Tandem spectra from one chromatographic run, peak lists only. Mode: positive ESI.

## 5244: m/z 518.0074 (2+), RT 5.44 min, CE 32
72.081[1000]
86.097[853]
110.072[733]
84.044[609]
129.102[573]
84.081[433]
185.164[304]
101.071[269]
613.829[267]
102.056[241]
130.049[205]
201.125[194]
147.075[177]
614.316[176]
136.076[162]
227.068[156]
182.082[146]
209.056[141]

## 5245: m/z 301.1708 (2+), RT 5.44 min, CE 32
70.065[1000]
389.221[273]
195.113[263]
158.117[195]
181.116[191]
132.590[175]
292.167[144]
283.050[124]
116.071[115]
126.055[81]
361.225[68]
291.678[66]
213.125[64]
303.058[61]
167.118[61]
98.061[54]
110.071[49]
390.221[44]

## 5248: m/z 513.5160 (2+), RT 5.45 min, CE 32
110.071[1000]
72.081[521]
86.096[452]
84.045[449]
84.081[285]
129.103[238]
130.050[154]
101.071[149]
147.077[139]
156.076[135]
201.124[123]
102.055[100]
185.165[99]
187.144[88]
136.076[82]
112.113[81]
509.242[76]
83.061[74]

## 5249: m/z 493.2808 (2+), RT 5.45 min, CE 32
72.081[1000]
86.097[982]
110.071[940]
84.044[722]
185.164[339]
129.102[333]
84.081[272]
70.065[263]
101.071[227]
559.028[202]
130.049[188]
102.055[186]
147.076[178]
185.093[136]
201.124[126]
156.077[123]
523.929[112]
559.286[103]

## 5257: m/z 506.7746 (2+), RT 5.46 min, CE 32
201.124[1000]
506.775[889]
110.071[588]
86.097[326]
129.102[204]
266.161[185]
229.118[177]
497.769[117]
87.055[114]
88.039[106]
447.247[100]
486.266[94]
183.113[92]
343.161[90]
349.207[86]
120.066[84]
141.102[83]
392.719[82]

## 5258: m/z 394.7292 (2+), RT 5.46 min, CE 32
72.081[1000]
129.102[702]
385.724[659]
327.203[473]
90.055[382]
86.096[378]
84.081[285]
583.307[281]
386.223[256]
84.044[224]
240.133[204]
189.123[172]
327.699[155]
184.108[142]
212.104[138]
140.070[136]
110.072[136]
187.108[136]

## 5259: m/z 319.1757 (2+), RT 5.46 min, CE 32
319.176[1000]
296.173[475]
246.154[240]
110.071[200]
296.674[168]
84.044[143]
287.168[140]
310.172[132]
130.050[126]
232.157[118]
269.157[117]
85.028[101]
255.160[100]
246.656[72]
287.667[69]
204.639[63]
218.160[60]
156.077[58]

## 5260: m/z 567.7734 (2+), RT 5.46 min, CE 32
545.778[1000]
546.280[453]
530.773[245]
489.240[152]
84.044[139]
474.232[124]
563.537[120]
110.072[115]
173.092[110]
531.274[105]
563.288[92]
102.055[89]
86.097[83]
563.785[71]
125.071[66]
143.081[59]
489.740[54]
147.076[53]

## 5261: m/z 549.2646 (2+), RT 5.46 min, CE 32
549.265[1000]
187.108[913]
156.077[373]
110.071[343]
215.103[323]
442.216[180]
669.332[162]
784.360[156]
142.086[121]
883.427[114]
127.087[99]
335.169[98]
532.273[90]
239.150[72]
169.098[58]
942.456[55]
188.110[55]
785.375[53]

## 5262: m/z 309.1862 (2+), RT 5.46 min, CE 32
137.046[1000]
291.176[785]
300.180[362]
84.081[341]
291.678[288]
445.305[228]
268.173[227]
277.177[169]
286.181[120]
259.659[113]
300.682[106]
268.672[95]
130.087[82]
334.235[80]
277.679[63]
138.050[61]
446.307[58]
399.303[56]

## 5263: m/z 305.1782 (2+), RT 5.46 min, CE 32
146.082[1000]
282.177[975]
110.071[810]
273.171[629]
218.869[556]
220.885[469]
86.096[401]
273.667[365]
282.676[319]
102.055[291]
201.125[280]
84.081[270]
100.075[258]
241.163[254]
130.050[237]
296.169[237]
250.168[235]
202.874[233]

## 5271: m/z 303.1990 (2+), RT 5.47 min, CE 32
110.071[1000]
74.060[778]
84.081[746]
129.103[528]
309.156[525]
281.162[512]
280.170[370]
266.159[320]
344.203[291]
56.050[235]
344.705[233]
403.728[219]
271.687[200]
422.246[180]
84.046[152]
282.840[149]
86.097[141]
102.055[138]

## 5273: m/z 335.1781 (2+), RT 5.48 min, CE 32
335.178[1000]
312.176[611]
123.044[246]
165.055[222]
312.677[206]
147.044[165]
350.233[153]
119.049[142]
289.173[135]
303.170[131]
110.072[118]
326.172[110]
107.049[104]
280.167[101]
303.669[74]
332.220[63]
280.670[49]
326.673[45]

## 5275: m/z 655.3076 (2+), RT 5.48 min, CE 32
110.071[1000]
201.124[727]
129.102[331]
649.020[193]
649.352[185]
718.403[131]
229.119[125]
343.160[120]
251.151[113]
266.162[107]
158.093[95]
718.895[90]
840.443[90]
202.126[84]
867.480[84]
186.088[82]
183.113[81]
867.980[80]

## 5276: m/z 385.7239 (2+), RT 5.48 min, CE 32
110.072[1000]
72.081[933]
86.096[781]
385.721[681]
129.102[640]
84.081[547]
201.122[412]
327.200[333]
156.078[284]
187.107[266]
84.044[229]
266.160[207]
72.088[187]
110.180[180]
105.288[176]
73.719[170]
60.044[158]

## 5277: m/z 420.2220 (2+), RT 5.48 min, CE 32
156.077[1000]
110.072[792]
84.045[402]
86.097[347]
101.071[275]
60.045[212]
251.150[205]
269.161[203]
115.050[172]
223.155[166]
87.055[149]
411.218[135]
132.102[135]
354.196[132]
402.705[126]
331.170[122]
129.066[119]
510.303[115]

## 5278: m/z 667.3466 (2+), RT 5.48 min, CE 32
658.341[1000]
129.102[585]
658.843[536]
619.326[260]
649.335[233]
667.348[206]
640.331[185]
619.824[128]
234.109[127]
649.838[117]
147.077[110]
210.113[104]
640.834[94]
255.134[93]
625.324[92]
186.124[90]
130.050[89]
240.135[86]

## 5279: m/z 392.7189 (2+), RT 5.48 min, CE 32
110.071[1000]
392.719[742]
158.093[607]
86.097[431]
88.039[417]
129.102[398]
186.088[350]
120.066[307]
266.162[290]
74.060[277]
87.055[246]
340.690[221]
141.066[211]
84.081[192]
486.268[176]
251.150[173]
384.208[162]
349.206[137]

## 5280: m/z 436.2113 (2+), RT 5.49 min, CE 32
72.081[1000]
129.102[674]
209.056[587]
227.066[535]
110.071[277]
355.161[268]
337.151[244]
84.045[230]
240.134[229]
239.150[213]
84.081[195]
118.086[194]
284.088[192]
361.208[190]
139.050[176]
489.267[164]
101.071[160]
472.242[154]

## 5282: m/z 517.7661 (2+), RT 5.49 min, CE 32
517.767[1000]
86.096[739]
110.071[673]
129.102[657]
72.081[552]
201.124[478]
84.081[441]
84.045[277]
584.599[253]
584.927[219]
458.237[197]
101.071[186]
173.129[150]
183.113[146]
613.825[145]
102.055[119]
585.259[117]
156.077[116]

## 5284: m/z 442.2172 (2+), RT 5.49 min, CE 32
442.211[1000]
110.071[679]
201.123[534]
335.169[414]
72.081[354]
156.077[267]
86.096[262]
202.127[151]
84.044[131]
385.661[101]
129.102[99]
88.039[96]
335.671[81]
84.081[69]
229.118[65]
111.074[59]
514.267[55]
654.375[55]

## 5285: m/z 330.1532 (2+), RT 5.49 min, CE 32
84.044[1000]
86.097[757]
132.102[321]
116.071[260]
136.076[222]
187.144[209]
101.071[199]
157.062[185]
141.066[181]
290.125[166]
197.129[157]
113.071[110]
338.148[106]
272.087[105]
215.139[105]
339.133[101]
216.098[101]
185.056[90]

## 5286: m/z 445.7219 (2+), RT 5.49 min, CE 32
110.072[1000]
445.721[694]
120.081[590]
379.203[537]
86.096[407]
129.102[306]
84.081[274]
72.081[238]
379.704[185]
84.044[182]
195.088[178]
393.203[146]
305.669[140]
88.039[104]
253.117[96]
336.659[82]
102.055[75]
263.125[71]

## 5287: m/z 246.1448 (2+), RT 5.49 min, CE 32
85.029[1000]
183.913[658]
126.055[501]
187.097[441]
217.954[327]
288.203[312]
213.961[259]
199.942[225]
84.044[209]
201.924[185]
231.972[160]
203.940[116]
185.928[107]
129.103[104]
60.081[90]
157.088[78]
70.066[77]
84.081[69]

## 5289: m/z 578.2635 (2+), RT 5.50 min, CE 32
110.072[1000]
129.103[409]
84.081[319]
84.045[316]
86.097[312]
136.076[197]
147.077[173]
201.124[153]
101.071[148]
120.081[147]
130.049[140]
784.363[93]
156.077[92]
209.139[80]
102.056[78]
556.766[76]
216.094[71]
682.822[71]

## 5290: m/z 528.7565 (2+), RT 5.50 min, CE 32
110.072[1000]
86.097[928]
84.045[670]
780.903[589]
781.408[455]
528.762[420]
185.165[408]
101.071[331]
129.102[275]
130.050[272]
102.055[258]
84.081[218]
781.899[210]
147.075[197]
140.071[148]
599.296[139]
141.066[133]
213.162[129]

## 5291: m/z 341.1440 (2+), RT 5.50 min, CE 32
84.045[1000]
101.071[502]
110.071[476]
86.096[399]
129.067[257]
84.081[196]
223.156[188]
239.151[182]
251.150[174]
249.089[163]
256.178[126]
365.198[119]
469.258[114]
165.056[114]
113.071[107]
132.102[105]
156.079[98]
277.083[93]

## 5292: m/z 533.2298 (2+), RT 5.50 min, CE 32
110.071[1000]
86.096[666]
84.045[411]
129.103[325]
84.081[231]
201.124[223]
136.077[124]
101.071[118]
156.077[98]
130.050[92]
187.144[88]
83.061[81]
120.080[72]
88.040[72]
105.067[66]
209.140[64]
750.340[63]
102.055[62]

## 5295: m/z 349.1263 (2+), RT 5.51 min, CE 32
327.132[1000]
270.591[794]
86.096[682]
84.081[427]
248.078[326]
129.102[315]
327.630[271]
247.586[269]
110.072[260]
201.124[178]
84.044[174]
168.553[173]
72.080[130]
261.588[129]
262.081[127]
540.181[109]
64.263[106]
54.441[104]

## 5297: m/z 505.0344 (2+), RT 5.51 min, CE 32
110.072[1000]
86.097[873]
70.065[745]
84.045[594]
129.102[469]
84.081[402]
187.145[318]
636.333[312]
101.071[310]
72.081[291]
201.124[263]
88.039[207]
130.050[200]
147.077[191]
136.076[155]
102.055[129]
493.914[127]
493.585[127]

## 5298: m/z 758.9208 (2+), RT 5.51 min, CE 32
758.923[1000]
129.102[207]
216.098[172]
105.066[84]
147.077[78]
685.887[60]
731.404[48]
186.124[45]
786.438[44]
687.371[41]
660.369[40]
260.161[40]
240.136[38]
130.050[38]
181.061[37]
830.471[31]
750.406[29]
299.135[29]

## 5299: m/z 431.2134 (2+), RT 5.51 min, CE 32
110.071[1000]
431.213[943]
611.277[349]
223.156[256]
251.151[207]
724.367[141]
498.191[134]
178.134[103]
374.671[91]
612.280[63]
138.067[62]
483.217[48]
370.134[48]
365.667[45]
86.096[44]
375.173[36]
422.711[35]
111.075[35]

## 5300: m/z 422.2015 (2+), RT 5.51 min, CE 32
70.065[1000]
87.055[398]
229.155[361]
185.056[265]
70.029[168]
614.326[167]
88.039[153]
110.072[116]
615.250[115]
86.096[107]
84.044[99]
598.218[92]
422.199[90]
581.194[90]
72.081[70]
167.046[69]
255.109[66]
501.210[62]

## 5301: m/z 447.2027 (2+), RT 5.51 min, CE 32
447.201[1000]
110.071[659]
72.081[560]
70.065[356]
86.097[295]
84.045[247]
129.102[216]
101.071[169]
442.457[166]
84.081[165]
187.144[151]
397.669[121]
403.155[96]
381.632[94]
442.707[93]
136.075[90]
294.602[85]
288.604[84]

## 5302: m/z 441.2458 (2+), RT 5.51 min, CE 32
201.124[1000]
110.071[509]
441.251[479]
86.097[362]
129.102[141]
229.119[140]
653.370[137]
218.150[133]
355.209[126]
266.160[122]
88.040[107]
84.081[89]
141.103[78]
183.113[74]
156.101[69]
87.055[69]
202.125[63]
539.339[62]

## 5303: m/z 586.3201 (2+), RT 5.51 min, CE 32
129.102[1000]
586.320[847]
84.081[353]
186.124[182]
147.076[159]
234.108[144]
130.050[128]
240.134[123]
490.262[101]
583.309[83]
102.055[74]
84.044[64]
419.225[64]
589.331[62]
565.298[61]
217.082[57]
257.161[51]
682.376[43]

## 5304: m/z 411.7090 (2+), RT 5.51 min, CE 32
110.072[1000]
84.044[918]
86.096[754]
251.150[549]
243.134[465]
223.155[452]
197.129[398]
132.102[304]
452.225[264]
434.215[221]
365.193[208]
101.071[201]
371.188[196]
394.191[192]
308.163[189]
354.166[181]
129.066[155]
178.133[143]

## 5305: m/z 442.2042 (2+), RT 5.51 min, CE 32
442.203[1000]
201.124[391]
110.071[368]
385.663[236]
86.096[208]
202.127[116]
861.423[82]
129.102[79]
84.081[64]
386.160[61]
654.375[58]
88.039[58]
72.081[57]
748.338[55]
229.116[52]
84.044[46]
218.150[45]
111.074[42]

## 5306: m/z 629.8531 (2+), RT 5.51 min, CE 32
629.854[1000]
129.102[941]
621.344[547]
620.850[348]
196.145[252]
214.155[246]
186.124[203]
234.108[190]
240.134[187]
147.077[186]
621.839[185]
197.128[184]
129.069[165]
130.050[143]
419.225[92]
102.055[88]
224.137[87]
548.276[86]

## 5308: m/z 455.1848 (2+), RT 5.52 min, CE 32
455.180[1000]
446.180[668]
110.072[603]
72.081[559]
84.045[376]
396.645[355]
84.081[345]
405.651[311]
339.131[302]
86.097[287]
129.102[232]
446.679[217]
201.124[179]
70.065[174]
330.129[153]
387.641[150]
252.082[135]
330.622[134]

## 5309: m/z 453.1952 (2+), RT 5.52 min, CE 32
453.195[1000]
110.071[445]
438.189[241]
435.215[138]
252.153[124]
224.159[115]
86.096[112]
129.102[111]
251.151[101]
201.124[97]
111.075[91]
438.685[86]
84.081[78]
223.156[78]
425.237[75]
444.189[63]
84.045[57]
853.367[53]

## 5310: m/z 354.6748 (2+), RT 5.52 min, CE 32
84.044[1000]
110.071[573]
101.071[347]
251.150[318]
129.066[306]
223.155[261]
243.134[260]
86.096[149]
197.129[129]
281.641[129]
240.098[121]
434.215[118]
365.194[113]
452.229[108]
132.102[104]
469.253[101]
178.134[91]
308.164[88]

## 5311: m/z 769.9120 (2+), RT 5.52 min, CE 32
769.907[1000]
216.098[78]
129.102[73]
852.462[51]
965.541[47]
753.388[42]
696.878[30]
761.403[27]
181.061[25]
1093.633[25]
147.077[22]
678.400[21]
682.352[20]
240.136[19]
1323.732[19]
110.071[18]
130.050[18]
682.884[18]

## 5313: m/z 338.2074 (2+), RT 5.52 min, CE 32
84.081[1000]
110.071[959]
72.081[737]
84.044[673]
201.122[612]
102.055[540]
86.097[476]
303.134[458]
88.039[456]
309.696[430]
334.237[386]
261.621[373]
347.164[362]
156.077[360]
278.182[328]
100.076[297]
318.142[263]
325.157[250]

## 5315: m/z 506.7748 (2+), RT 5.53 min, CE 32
129.103[1000]
147.076[811]
216.098[660]
130.050[625]
105.066[610]
84.081[529]
86.096[435]
72.081[428]
84.045[364]
731.404[258]
181.062[214]
687.365[213]
651.375[205]
660.360[200]
651.863[167]
101.071[164]
186.122[158]
585.331[129]

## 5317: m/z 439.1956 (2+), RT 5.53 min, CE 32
110.071[1000]
86.097[173]
209.140[161]
84.045[128]
72.081[103]
439.199[101]
352.161[99]
237.135[96]
201.123[89]
88.039[76]
253.094[76]
84.081[76]
434.453[73]
101.071[72]
111.075[70]
164.120[69]
334.151[65]
87.055[62]

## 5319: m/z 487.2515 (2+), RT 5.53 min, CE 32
186.124[1000]
760.385[455]
72.081[405]
214.119[337]
661.315[202]
532.273[193]
141.102[165]
169.097[160]
761.386[135]
127.087[119]
88.039[106]
201.124[80]
229.118[78]
313.189[60]
187.129[55]
662.316[50]
239.151[46]
183.114[45]

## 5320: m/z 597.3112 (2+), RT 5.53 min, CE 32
597.312[1000]
129.103[211]
84.081[88]
611.313[68]
724.399[64]
110.071[52]
512.245[50]
102.055[45]
130.050[44]
588.798[43]
84.045[42]
147.076[41]
240.136[40]
588.309[26]
491.293[25]
583.310[22]
565.293[22]
256.089[22]

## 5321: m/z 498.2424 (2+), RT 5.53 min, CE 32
498.242[1000]
433.721[116]
186.124[103]
72.081[62]
214.119[49]
434.223[38]
973.496[33]
489.731[31]
369.198[24]
141.102[17]
169.098[17]
532.274[16]
86.096[16]
84.044[16]
110.071[15]
765.341[14]
229.118[13]
70.065[13]

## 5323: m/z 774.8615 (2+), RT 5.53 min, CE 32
714.841[1000]
726.843[979]
747.848[974]
774.862[649]
756.854[544]
748.336[511]
715.331[468]
727.327[435]
735.848[304]
576.312[278]
757.338[262]
691.337[251]
741.847[231]
765.858[201]
477.243[178]
736.335[168]
183.077[142]
110.072[136]

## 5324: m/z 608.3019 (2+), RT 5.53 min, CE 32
608.301[1000]
110.072[89]
129.102[79]
598.301[77]
599.784[74]
84.081[60]
599.275[56]
598.796[53]
1193.639[53]
84.045[52]
129.067[52]
86.097[42]
544.273[30]
600.284[28]
1194.612[25]
590.271[25]
586.289[22]
101.071[22]

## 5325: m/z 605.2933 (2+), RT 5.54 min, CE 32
605.295[1000]
596.786[157]
110.071[99]
583.283[87]
129.102[78]
84.081[77]
596.294[70]
84.045[62]
597.282[60]
318.180[60]
488.743[59]
541.267[46]
583.783[46]
466.731[40]
262.646[37]
136.075[37]
434.737[35]
86.096[32]

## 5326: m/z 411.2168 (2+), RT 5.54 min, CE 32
110.071[1000]
84.045[746]
86.097[717]
72.081[478]
251.150[459]
223.156[358]
197.130[330]
243.133[325]
129.102[323]
101.071[227]
84.081[211]
132.102[208]
394.188[206]
452.227[196]
434.213[186]
308.162[179]
70.065[162]
580.281[161]

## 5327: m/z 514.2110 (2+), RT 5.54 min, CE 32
110.071[1000]
514.210[376]
72.081[238]
462.206[187]
111.075[181]
209.140[174]
186.124[165]
86.097[123]
376.165[107]
505.205[105]
470.886[89]
462.706[86]
237.135[85]
507.584[82]
164.118[80]
440.683[79]
210.142[76]
505.701[75]

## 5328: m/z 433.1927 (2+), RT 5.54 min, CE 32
70.065[1000]
241.130[750]
416.178[719]
304.161[658]
112.087[516]
287.135[456]
286.151[315]
157.109[286]
110.071[265]
199.108[216]
84.045[213]
427.214[189]
140.082[181]
86.096[177]
259.092[155]
84.081[141]
72.081[134]
201.123[126]

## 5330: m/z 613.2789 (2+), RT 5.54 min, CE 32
129.102[1000]
561.768[755]
585.337[693]
110.072[678]
86.097[599]
604.273[510]
591.273[497]
484.289[372]
755.874[352]
562.264[345]
201.124[295]
595.369[286]
756.365[286]
229.119[267]
591.767[253]
604.777[252]
552.751[245]
539.761[231]

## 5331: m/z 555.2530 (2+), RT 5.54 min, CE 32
110.071[1000]
84.045[310]
129.102[273]
84.081[259]
136.076[255]
86.097[234]
237.126[191]
101.071[133]
239.151[113]
201.125[99]
209.140[95]
613.702[89]
256.179[75]
87.055[65]
83.061[58]
93.045[52]
613.908[52]
369.261[52]

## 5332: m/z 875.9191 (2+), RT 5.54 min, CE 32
209.139[1000]
129.103[909]
237.134[571]
164.117[506]
786.440[422]
216.098[419]
687.369[408]
1057.533[398]
805.429[351]
787.445[345]
867.366[306]
694.327[298]
866.955[280]
352.161[279]
688.370[272]
334.154[270]
253.093[243]
1514.676[239]

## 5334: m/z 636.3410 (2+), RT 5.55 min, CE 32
636.340[1000]
110.072[325]
578.826[134]
627.832[79]
129.102[70]
201.124[68]
101.071[65]
627.322[58]
579.334[52]
130.050[42]
147.078[41]
133.061[38]
498.245[36]
600.816[36]
569.812[34]
126.056[29]
136.075[25]
185.167[25]

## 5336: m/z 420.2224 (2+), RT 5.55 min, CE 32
129.102[1000]
84.045[844]
110.072[807]
86.097[799]
72.081[473]
101.071[402]
251.151[367]
84.081[344]
414.567[323]
197.130[299]
223.156[289]
132.102[279]
243.135[261]
414.234[243]
129.066[223]
186.125[178]
281.642[172]
580.281[171]

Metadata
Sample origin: Homo sapiens
MS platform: Thermo Q Exactive HF-X Orbitrap
Study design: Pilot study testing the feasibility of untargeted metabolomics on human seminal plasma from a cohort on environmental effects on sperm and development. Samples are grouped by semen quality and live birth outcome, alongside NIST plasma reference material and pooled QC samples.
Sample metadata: birth outcome: Not-live birth; material: seminal plasma; clinical group: low semen quality; seminal quality: LSQ
Dataset: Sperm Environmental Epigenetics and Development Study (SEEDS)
